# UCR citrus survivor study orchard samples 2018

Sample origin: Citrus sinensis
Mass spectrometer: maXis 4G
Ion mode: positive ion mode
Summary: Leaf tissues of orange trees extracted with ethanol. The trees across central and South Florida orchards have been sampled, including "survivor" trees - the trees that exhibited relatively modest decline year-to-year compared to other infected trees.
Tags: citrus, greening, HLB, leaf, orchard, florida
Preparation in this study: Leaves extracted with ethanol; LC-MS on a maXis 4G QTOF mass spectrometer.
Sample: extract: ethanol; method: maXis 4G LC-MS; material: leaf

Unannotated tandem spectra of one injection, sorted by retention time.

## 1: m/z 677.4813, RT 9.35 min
161.130; 2
200.108; 1
229.085; 1
230.088; 1
234.125; 1
257.083; 2
265.081; 3
267.070; 1
281.158; 1
291.103; 1
313.092; 1
313.126; 1
340.121; 1
435.217; 3
436.219; 1
500.824; 5
501.331; 3
514.183; 1
554.531; 1
675.287; 4
675.419; 2
677.482; 100

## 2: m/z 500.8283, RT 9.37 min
85.066; 3
95.085; 4
147.118; 6
149.001; 5
159.116; 5
161.131; 5
173.129; 4
187.147; 6
203.178; 3
255.213; 4
259.097; 4
297.268; 4
317.202; 4
337.280; 4
374.247; 4
430.289; 5
430.793; 5
486.837; 4
487.333; 5
491.816; 4
498.396; 91
500.828; 100

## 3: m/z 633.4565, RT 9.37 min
121.027; 1
166.054; 1
189.055; 2
196.114; 1
232.105; 1
233.100; 1
238.155; 1
250.160; 1
265.078; 1
299.199; 1
334.113; 2
335.121; 2
390.203; 2
402.276; 2
403.190; 15
404.196; 3
500.826; 1
501.322; 1
595.392; 3
630.351; 1
631.421; 1
633.457; 100

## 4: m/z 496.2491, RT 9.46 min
184.114; 27
185.122; 4
215.035; 13
224.144; 8
229.051; 6
243.066; 4
245.083; 4
257.080; 18
258.083; 8
259.094; 6
265.085; 6
271.095; 16
285.120; 4
313.144; 100
314.148; 13
315.146; 4
440.187; 19
441.191; 7
479.397; 8
485.240; 5
493.341; 5
496.244; 16

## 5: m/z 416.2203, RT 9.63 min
89.058; 2
94.039; 2
121.029; 11
169.981; 3
175.109; 2
189.052; 6
201.026; 3
206.050; 2
229.090; 3
231.161; 3
235.146; 3
240.161; 2
247.090; 2
247.124; 2
275.071; 2
279.156; 3
310.148; 7
350.178; 2
354.732; 3
375.689; 2
380.266; 4
416.220; 100

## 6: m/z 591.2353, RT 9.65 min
121.028; 3
175.039; 9
187.042; 5
203.038; 5
203.070; 62
245.080; 13
250.162; 4
253.192; 3
265.084; 17
266.095; 3
267.098; 3
349.141; 42
350.146; 11
350.214; 7
351.149; 3
351.225; 4
501.186; 4
531.245; 3
589.270; 7
589.347; 3
589.377; 4
591.235; 100

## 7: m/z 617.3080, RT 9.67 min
105.072; 4
121.029; 3
133.100; 5
147.115; 3
161.130; 9
196.112; 4
210.120; 3
215.107; 3
233.087; 3
266.153; 5
267.062; 3
278.100; 4
317.210; 4
338.108; 3
373.232; 32
374.241; 10
440.241; 3
598.392; 3
614.360; 3
615.312; 6
615.370; 4
617.307; 100

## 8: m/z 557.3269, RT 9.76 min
109.067; 14
111.005; 20
157.065; 18
161.137; 14
175.042; 23
219.066; 13
219.135; 49
229.090; 18
310.105; 24
337.145; 100
338.102; 17
338.146; 28
339.114; 19
339.135; 15
340.121; 15
537.395; 14
554.223; 26
554.280; 13
555.237; 22
555.275; 16
555.372; 13
557.330; 90

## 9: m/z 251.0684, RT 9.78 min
95.086; 21
121.104; 21
141.027; 21
147.078; 23
168.049; 26
169.105; 23
178.080; 25
179.085; 16
180.085; 17
182.029; 17
182.096; 26
196.104; 24
197.069; 18
197.113; 22
206.095; 19
218.099; 36
220.114; 40
234.130; 100
235.098; 17
235.133; 21
249.108; 22
251.065; 100

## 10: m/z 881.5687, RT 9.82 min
427.224; 100
428.228; 26
429.232; 5
479.350; 13
480.353; 3

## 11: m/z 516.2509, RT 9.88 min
123.048; 1
161.132; 1
183.041; 1
196.113; 1
202.016; 1
250.159; 3
259.099; 2
266.153; 3
274.059; 1
288.164; 1
455.350; 1
474.834; 1
477.337; 22
478.336; 3
483.336; 3
483.838; 1
492.336; 6
492.839; 4
503.849; 1
513.294; 1
514.229; 1
516.251; 100

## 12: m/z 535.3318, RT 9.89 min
168.080; 6
180.080; 3
181.089; 13
183.102; 3
184.111; 5
194.009; 4
195.101; 4
196.111; 20
215.036; 5
250.159; 20
252.174; 100
253.180; 15
257.078; 3
313.143; 16
314.145; 4
477.327; 4
532.215; 4
533.229; 3
533.325; 14
535.333; 4

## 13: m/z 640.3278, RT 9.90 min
121.028; 53
122.031; 4
150.055; 13
161.133; 5
163.148; 5
166.050; 71
167.054; 7
175.039; 24
187.039; 9
203.071; 75
204.074; 10
245.082; 6
328.190; 14
337.023; 11
393.087; 6
396.254; 100
397.258; 27
525.181; 7
581.241; 15
637.306; 22
638.309; 10
640.328; 53

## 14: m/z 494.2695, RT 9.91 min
168.081; 6
181.088; 14
182.094; 8
183.109; 5
184.115; 6
189.057; 4
194.099; 3
196.111; 32
197.118; 4
250.159; 8
252.176; 100
253.178; 22
254.184; 3
265.086; 7
266.089; 4
267.101; 4
313.147; 6

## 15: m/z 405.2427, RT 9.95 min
131.048; 11
149.133; 5
159.044; 5
163.148; 8
187.039; 5
189.055; 71
190.057; 8
199.038; 7
203.071; 18
229.087; 11
243.102; 28
255.102; 59
256.103; 6
267.101; 9
269.117; 35
270.121; 5
281.118; 12
283.133; 6
323.166; 8
403.188; 9
403.283; 100
405.244; 28

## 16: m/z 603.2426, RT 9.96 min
149.095; 2
161.131; 2
163.145; 2
167.073; 2
182.035; 3
193.101; 3
227.033; 50
228.039; 9
248.142; 3
251.165; 4
267.048; 2
297.077; 2
310.107; 9
311.110; 3
331.215; 4
338.101; 18
345.237; 6
346.241; 3
390.139; 2
515.239; 4
589.267; 2
603.243; 100

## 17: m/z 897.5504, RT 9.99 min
403.283; 100
404.286; 24
405.289; 4
517.257; 54
518.260; 17
519.265; 4

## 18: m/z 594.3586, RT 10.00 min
121.028; 8
129.070; 5
150.055; 8
157.065; 12
158.072; 4
166.050; 54
167.056; 3
171.080; 8
184.090; 6
199.113; 34
200.114; 6
234.118; 3
328.189; 6
396.254; 100
397.257; 28
398.265; 6
400.275; 6
400.775; 11
401.278; 6
594.354; 4

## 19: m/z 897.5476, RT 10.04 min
201.095; 7
217.118; 8
227.029; 10
229.082; 11
243.100; 8
265.086; 8
267.062; 7
396.258; 11
403.281; 100
404.288; 26
405.288; 6
415.194; 7
459.206; 9
508.282; 7
514.238; 11
516.262; 9
517.253; 52
517.310; 7
518.256; 9
519.268; 9
894.488; 11
895.518; 7

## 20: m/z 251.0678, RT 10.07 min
99.119; 11
104.927; 10
105.033; 19
125.020; 13
128.993; 10
144.037; 18
146.992; 7
163.054; 13
166.083; 9
166.133; 7
181.087; 8
182.098; 8
193.085; 13
195.066; 21
206.087; 9
210.146; 8
214.121; 12
220.112; 22
228.133; 10
234.126; 9
235.124; 11
251.066; 100

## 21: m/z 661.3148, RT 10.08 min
121.028; 3
181.087; 6
196.111; 7
224.110; 3
229.088; 3
238.156; 3
265.085; 12
266.153; 3
306.146; 16
351.157; 35
352.159; 5
375.253; 13
381.208; 4
403.285; 10
404.290; 2
417.212; 3
419.222; 62
420.221; 22
658.406; 36
659.309; 3
659.418; 19
661.315; 100

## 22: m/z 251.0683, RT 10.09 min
112.991; 9
128.986; 15
145.054; 11
149.056; 11
151.114; 13
170.089; 15
178.076; 12
180.080; 10
184.109; 13
192.089; 18
193.057; 10
195.068; 25
195.998; 10
206.095; 9
211.028; 11
219.129; 15
220.120; 17
229.113; 10
234.125; 43
237.150; 16
244.054; 11
251.069; 100

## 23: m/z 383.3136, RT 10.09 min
95.084; 1
179.101; 1
201.090; 2
203.072; 1
215.031; 2
217.050; 3
243.105; 2
245.077; 3
257.081; 8
271.095; 4
271.241; 1
283.098; 1
313.146; 21
314.152; 4
321.174; 2
335.264; 2
368.219; 1
371.107; 2
372.114; 2
381.198; 3
381.297; 2
383.313; 100

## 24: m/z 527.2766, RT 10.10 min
119.088; 1
121.099; 1
131.049; 2
159.042; 1
161.131; 3
173.061; 1
173.135; 1
175.042; 1
189.053; 9
190.057; 1
203.072; 2
205.047; 2
227.033; 3
255.103; 1
269.114; 1
321.149; 1
365.136; 2
366.136; 1
425.210; 16
426.211; 4
427.214; 1
527.277; 100

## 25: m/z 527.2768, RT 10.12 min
95.049; 2
107.055; 1
131.049; 4
149.134; 2
161.128; 5
189.054; 6
196.108; 2
205.049; 2
227.034; 2
229.086; 2
234.126; 2
243.096; 2
267.098; 3
269.117; 2
297.134; 2
365.138; 2
425.210; 18
426.214; 4
428.343; 2
483.246; 2
525.261; 2
527.279; 100

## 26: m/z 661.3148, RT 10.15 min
181.087; 7
196.111; 4
203.076; 2
228.135; 3
265.083; 9
266.097; 2
306.143; 7
307.150; 3
324.120; 4
351.116; 2
351.161; 26
352.163; 5
375.249; 12
376.258; 6
417.204; 4
419.220; 55
420.223; 16
498.146; 5
658.409; 23
659.323; 3
659.412; 19
661.315; 100

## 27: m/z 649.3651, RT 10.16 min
105.033; 34
166.051; 3
254.119; 100
255.122; 20
396.255; 5
649.367; 4

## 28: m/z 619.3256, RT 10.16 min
123.116; 5
168.079; 5
173.097; 7
175.040; 6
175.147; 8
181.089; 10
196.111; 7
203.070; 6
217.119; 5
227.030; 8
233.117; 6
236.145; 5
265.080; 5
266.154; 23
267.067; 13
273.064; 5
325.141; 5
329.044; 6
375.250; 57
376.254; 15
617.342; 10
619.328; 100

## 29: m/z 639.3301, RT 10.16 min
168.079; 11
180.081; 17
181.088; 42
182.093; 14
187.077; 7
196.113; 70
197.117; 11
222.127; 9
233.119; 10
238.158; 15
243.100; 34
244.108; 6
248.145; 20
266.155; 100
267.157; 18
284.164; 22
285.165; 8
310.105; 8
394.232; 6
536.206; 9
636.421; 6
637.434; 8

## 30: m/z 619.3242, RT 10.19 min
161.132; 1
175.041; 1
203.071; 1
227.034; 2
229.091; 1
233.115; 1
243.108; 1
266.150; 2
267.061; 5
285.078; 1
290.128; 2
303.232; 1
329.047; 1
375.250; 26
376.255; 9
377.256; 1
391.285; 1
616.350; 2
617.307; 1
617.355; 2
617.429; 1
619.323; 100

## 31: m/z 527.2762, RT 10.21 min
119.084; 1
131.052; 1
133.101; 1
145.105; 1
161.132; 6
189.053; 3
203.070; 1
229.086; 1
243.102; 1
265.080; 1
266.089; 1
267.096; 1
365.138; 8
366.142; 3
425.210; 15
426.210; 6
527.277; 100

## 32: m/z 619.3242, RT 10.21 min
161.133; 21
189.056; 11
203.069; 8
217.121; 16
223.106; 8
224.103; 10
233.114; 17
243.940; 10
266.158; 9
267.065; 11
271.209; 9
313.142; 11
317.209; 15
375.252; 69
375.323; 8
376.258; 13
381.205; 11
391.283; 16
616.365; 13
616.437; 15
617.337; 12
619.327; 100

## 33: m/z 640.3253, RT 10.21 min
121.028; 25
122.059; 6
135.116; 6
150.055; 19
161.132; 83
162.135; 7
166.050; 74
167.054; 14
175.040; 19
181.088; 7
182.094; 7
187.038; 11
203.070; 100
204.075; 19
234.114; 8
243.102; 25
245.080; 13
284.161; 7
396.253; 40
397.259; 7
637.378; 7
640.324; 71

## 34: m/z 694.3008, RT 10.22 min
135.123; 6
203.068; 5
229.084; 9
259.201; 6
272.094; 17
289.084; 5
298.069; 9
299.078; 12
300.086; 38
301.092; 12
312.085; 7
313.095; 6
313.280; 8
326.095; 9
449.221; 84
450.228; 100
451.227; 40
452.227; 6
465.372; 9
571.470; 7
692.376; 5
694.301; 34

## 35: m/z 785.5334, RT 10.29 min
229.090; 3
265.082; 21
266.085; 4
381.307; 7
396.256; 5
427.226; 100
428.228; 37
429.232; 8
492.323; 4
783.477; 6

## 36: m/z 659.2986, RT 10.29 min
121.028; 3
133.102; 2
196.114; 3
245.081; 2
250.159; 3
259.093; 4
265.085; 14
313.142; 5
403.184; 2
417.203; 75
418.208; 19
419.210; 4
427.221; 3
657.337; 2
657.401; 5
659.297; 100

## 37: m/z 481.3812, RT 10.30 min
123.118; 1
171.114; 1
189.057; 1
203.175; 1
216.067; 1
230.868; 1
237.101; 1
243.100; 1
245.084; 1
250.163; 1
251.069; 16
258.233; 1
269.080; 3
273.166; 1
353.309; 1
363.074; 1
449.241; 1
478.328; 2
479.220; 2
479.343; 6
479.683; 2
481.380; 100

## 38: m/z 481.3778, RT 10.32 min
123.045; 1
125.100; 1
133.101; 1
181.083; 1
189.055; 2
209.118; 1
251.068; 25
252.071; 2
253.074; 2
261.177; 1
269.079; 6
269.237; 1
270.093; 1
363.212; 1
366.262; 1
422.058; 1
449.915; 1
463.350; 1
478.342; 1
479.299; 3
479.349; 7
481.374; 100

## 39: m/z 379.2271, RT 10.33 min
121.028; 100
122.030; 12
145.063; 4
189.099; 4
203.074; 3
215.032; 6
223.002; 3
269.077; 4
271.090; 7
272.081; 3
276.151; 3
277.180; 5
297.112; 4
311.165; 33
313.146; 47
314.145; 3
325.143; 4
338.127; 3
377.336; 3

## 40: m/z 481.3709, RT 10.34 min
120.044; 3
123.040; 3
159.118; 3
175.123; 3
181.092; 3
213.054; 2
217.044; 3
223.066; 3
228.165; 2
251.068; 71
252.068; 12
269.077; 12
314.160; 3
343.156; 3
345.065; 3
364.268; 3
382.378; 3
386.179; 3
419.965; 2
479.250; 4
479.346; 16
481.371; 100

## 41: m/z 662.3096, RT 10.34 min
121.030; 12
122.032; 6
188.033; 9
212.007; 9
213.012; 7
228.139; 8
243.177; 5
251.073; 11
256.095; 8
265.091; 8
416.113; 7
417.120; 6
417.300; 5
432.107; 18
440.241; 5
484.183; 7
500.168; 68
501.176; 25
507.181; 9
659.424; 11
660.459; 6
662.309; 100

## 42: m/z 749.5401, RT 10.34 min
119.082; 2
120.091; 2
133.095; 3
161.133; 4
219.066; 3
252.175; 3
297.077; 2
297.105; 2
308.077; 3
313.263; 2
322.127; 2
340.117; 13
341.121; 6
342.127; 4
404.253; 2
501.292; 2
504.270; 2
523.379; 2
589.481; 6
747.346; 2
747.493; 5
749.537; 100

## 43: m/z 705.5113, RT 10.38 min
105.068; 3
121.030; 6
189.063; 2
229.086; 5
230.090; 3
251.069; 3
258.087; 2
279.119; 3
310.111; 3
324.128; 3
334.126; 3
338.102; 7
345.249; 4
360.159; 2
403.183; 2
449.224; 2
540.156; 3
637.406; 2
661.360; 2
702.442; 4
703.305; 3
705.509; 100

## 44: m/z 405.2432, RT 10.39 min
119.085; 1
159.116; 2
161.131; 2
189.054; 4
197.061; 1
200.081; 2
203.071; 2
211.077; 3
213.059; 2
227.070; 7
243.102; 26
244.104; 7
255.107; 2
269.116; 3
283.131; 2
293.119; 2
335.128; 1
373.224; 2
403.186; 3
403.233; 4
403.279; 2
405.243; 100

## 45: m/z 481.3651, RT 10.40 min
95.085; 3
121.029; 3
131.052; 5
170.095; 4
189.056; 6
195.102; 4
201.052; 4
203.186; 4
208.109; 4
229.089; 6
251.070; 100
252.073; 7
253.082; 5
253.101; 4
261.185; 4
269.083; 15
292.093; 4
353.304; 3
478.331; 4
479.255; 4
479.349; 19
481.366; 67

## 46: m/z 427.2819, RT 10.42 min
95.084; 6
125.057; 3
135.117; 3
145.104; 4
325.215; 100
326.219; 22
407.370; 4
425.382; 5
427.284; 21

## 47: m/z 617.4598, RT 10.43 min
105.071; 2
166.050; 2
173.135; 3
189.057; 2
203.035; 2
203.070; 2
204.076; 2
227.103; 4
245.076; 2
255.089; 2
265.078; 2
267.064; 3
283.178; 2
318.159; 2
377.264; 2
381.206; 2
454.152; 2
614.439; 4
615.324; 3
615.393; 2
615.443; 2
617.461; 100

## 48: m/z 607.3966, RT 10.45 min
121.025; 16
130.071; 8
147.082; 14
160.084; 10
162.064; 9
162.141; 8
171.126; 9
217.120; 100
218.127; 31
310.108; 25
323.067; 10
335.249; 8
338.102; 40
369.258; 11
411.258; 11
413.266; 12
442.759; 9
604.360; 8
605.252; 16
605.377; 24
605.463; 10
607.399; 41

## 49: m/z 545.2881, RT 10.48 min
142.087; 10
168.084; 7
181.094; 8
196.113; 8
203.068; 9
234.126; 8
239.073; 7
251.075; 7
267.063; 15
273.058; 26
285.114; 7
287.156; 7
294.073; 7
301.220; 7
309.168; 8
475.222; 7
505.300; 9
533.765; 8
542.286; 21
543.271; 9
543.309; 8
545.284; 100

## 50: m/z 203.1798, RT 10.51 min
81.062; 9
85.939; 8
95.085; 38
97.103; 8
107.088; 12
109.102; 10
117.056; 14
118.967; 9
119.091; 22
120.082; 11
122.107; 11
133.977; 11
139.984; 14
147.115; 15
160.123; 15
168.036; 10
171.021; 10
178.052; 9
181.034; 9
181.072; 12
187.060; 12
203.179; 100

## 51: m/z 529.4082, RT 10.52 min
109.071; 4
147.116; 4
159.119; 5
177.088; 3
236.136; 4
250.158; 15
251.163; 5
254.098; 3
257.077; 6
259.102; 5
264.182; 3
288.169; 3
303.194; 3
313.141; 7
357.192; 5
458.108; 3
473.251; 4
495.286; 3
509.788; 3
527.240; 8
527.287; 4
529.408; 100

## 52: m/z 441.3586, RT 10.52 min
109.069; 2
109.102; 4
121.061; 3
123.042; 3
133.096; 2
135.079; 3
135.116; 3
137.130; 3
147.116; 4
160.861; 2
163.115; 2
178.987; 2
189.053; 3
202.171; 3
215.123; 2
309.144; 2
311.150; 3
323.278; 5
439.224; 4
439.244; 4
439.332; 3
441.358; 100

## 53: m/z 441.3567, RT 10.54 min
97.066; 3
147.117; 2
159.116; 2
175.147; 2
199.097; 2
201.105; 2
206.087; 2
211.090; 3
233.092; 3
237.110; 4
251.249; 3
311.164; 4
313.170; 3
323.277; 3
359.196; 3
362.180; 2
379.189; 2
411.231; 3
423.350; 3
439.247; 7
439.302; 2
441.357; 100

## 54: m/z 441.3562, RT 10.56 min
123.043; 2
123.118; 1
135.119; 2
137.058; 3
149.059; 1
181.077; 2
183.070; 2
187.044; 2
197.074; 2
218.188; 2
226.056; 2
235.174; 1
301.146; 2
313.167; 2
333.108; 2
377.244; 2
421.322; 2
423.342; 2
439.250; 33
439.322; 1
439.387; 1
441.356; 100

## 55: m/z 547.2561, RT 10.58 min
189.053; 4
211.076; 4
214.045; 4
230.039; 7
258.035; 12
273.058; 100
274.060; 20
275.056; 8

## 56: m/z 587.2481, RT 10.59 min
121.028; 3
123.041; 2
175.150; 2
212.049; 2
225.052; 2
239.068; 3
243.171; 2
249.151; 2
265.079; 7
267.062; 2
268.074; 2
273.061; 2
281.077; 4
282.085; 2
310.105; 3
340.116; 3
346.029; 2
347.034; 2
419.057; 2
585.311; 4
585.417; 5
587.249; 100

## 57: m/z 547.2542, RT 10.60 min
183.083; 4
230.038; 8
258.036; 17
273.058; 100
274.063; 19
275.052; 8
276.054; 4
479.289; 4
544.291; 4

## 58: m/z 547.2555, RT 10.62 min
121.031; 3
134.063; 8
144.057; 4
189.057; 5
214.052; 4
219.120; 3
230.040; 5
235.133; 5
240.021; 3
250.159; 23
251.162; 7
258.033; 13
273.060; 100
274.063; 14
275.061; 6
544.285; 8
544.323; 3
545.299; 3
545.401; 3

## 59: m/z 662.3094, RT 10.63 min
121.028; 11
184.014; 6
196.112; 6
199.000; 7
212.006; 8
228.136; 27
246.148; 7
251.068; 9
256.094; 10
306.149; 11
377.268; 6
405.300; 20
406.301; 7
416.109; 9
432.109; 16
433.111; 7
484.177; 10
500.170; 90
501.171; 25
502.169; 8
660.425; 14
662.310; 100

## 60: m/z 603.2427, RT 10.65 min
105.069; 8
133.103; 9
147.116; 7
161.097; 7
179.144; 8
217.037; 9
217.121; 11
218.125; 7
229.086; 9
245.151; 6
267.063; 100
268.074; 11
275.199; 7
279.113; 6
282.078; 8
310.101; 10
313.049; 30
396.217; 9
410.244; 8
411.279; 12
601.311; 11
603.246; 24

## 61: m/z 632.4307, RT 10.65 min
81.070; 5
121.029; 38
121.100; 4
122.033; 4
133.029; 5
135.115; 6
150.055; 14
161.132; 13
163.149; 5
166.050; 100
234.112; 9
295.170; 4
328.189; 25
329.203; 4
396.253; 69
397.259; 22
398.259; 5
405.298; 81
406.301; 13
574.396; 9
614.429; 4
632.433; 91

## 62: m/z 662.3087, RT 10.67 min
121.028; 7
212.007; 10
228.136; 25
229.086; 6
251.063; 5
265.081; 7
281.081; 7
403.193; 5
405.297; 100
406.302; 18
407.311; 7
419.221; 8
430.312; 5
432.111; 16
484.172; 10
500.169; 45
501.177; 15
502.176; 7
659.455; 6
660.406; 6
660.436; 5
662.313; 79

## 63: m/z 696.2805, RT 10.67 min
242.048; 6
284.055; 54
285.059; 6
296.056; 7
297.062; 7
298.071; 10
306.073; 4
310.072; 6
322.107; 10
323.106; 4
324.086; 21
325.089; 7
338.099; 15
339.111; 32
340.117; 8
416.117; 4
458.125; 9
486.122; 11
496.306; 4
560.153; 18
561.151; 4
696.281; 100
